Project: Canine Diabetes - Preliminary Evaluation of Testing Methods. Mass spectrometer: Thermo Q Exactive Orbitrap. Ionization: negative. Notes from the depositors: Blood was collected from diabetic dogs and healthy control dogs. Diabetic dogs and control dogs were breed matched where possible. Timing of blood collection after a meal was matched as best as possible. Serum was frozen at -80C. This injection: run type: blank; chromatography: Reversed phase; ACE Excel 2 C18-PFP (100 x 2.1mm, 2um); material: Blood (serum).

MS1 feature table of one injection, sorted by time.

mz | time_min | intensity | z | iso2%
108.020 | 0.06 | 2.8e5 | - | -
122.047 | 0.06 | 2.7e5 | - | -
124.015 | 0.06 | 1.5e5 | - | -
134.047 | 0.06 | 2.9e5 | - | -
119.036 | 0.06 | 2.8e5 | - | -
163.908 | 0.06 | 2.6e5 | - | -
110.036 | 0.06 | 2.6e5 | - | -
84.990 | 0.06 | 2.2e5 | - | -
165.906 | 0.06 | 2.1e5 | - | -
165.041 | 0.06 | 1.9e5 | - | -
94.004 | 0.06 | 1.7e5 | - | -
96.020 | 0.06 | 7.6e4 | - | -
118.993 | 0.06 | 6.9e4 | - | -
104.025 | 0.06 | 6.6e4 | - | -
182.989 | 0.06 | 4.4e4 | - | -
123.902 | 0.06 | 2.7e5 | - | -
149.994 | 0.06 | 2.3e5 | - | -
802.560 | 0.06 | 1.8e5 | - | -
162.982 | 0.06 | 1.5e5 | - | -
186.079 | 0.06 | 9.9e4 | - | -
184.896 | 0.06 | 8.9e4 | - | -
377.005 | 0.06 | 7.1e4 | - | -
168.989 | 0.06 | 5.1e4 | - | -
118.927 | 0.07 | 2.8e5 | - | -
104.954 | 0.07 | 2.5e5 | - | -
216.854 | 0.07 | 2.2e5 | - | -
115.921 | 0.07 | 2.1e5 | - | -
184.916 | 0.07 | 2.1e5 | - | -
99.926 | 0.07 | 1.4e5 | - | -
82.041 | 0.07 | 1.2e5 | - | -
138.891 | 0.07 | 1.2e5 | - | -
136.895 | 0.07 | 1.1e5 | - | -
277.011 | 0.07 | 5.9e4 | - | -
134.072 | 0.07 | 5.3e4 | - | -
179.903 | 0.07 | 4.4e4 | - | -
165.078 | 0.07 | 4.0e4 | - | -
136.863 | 0.07 | 3.0e5 | - | -
163.063 | 0.07 | 2.7e5 | - | -
148.052 | 0.07 | 2.6e5 | - | -
120.057 | 0.07 | 2.3e5 | - | -
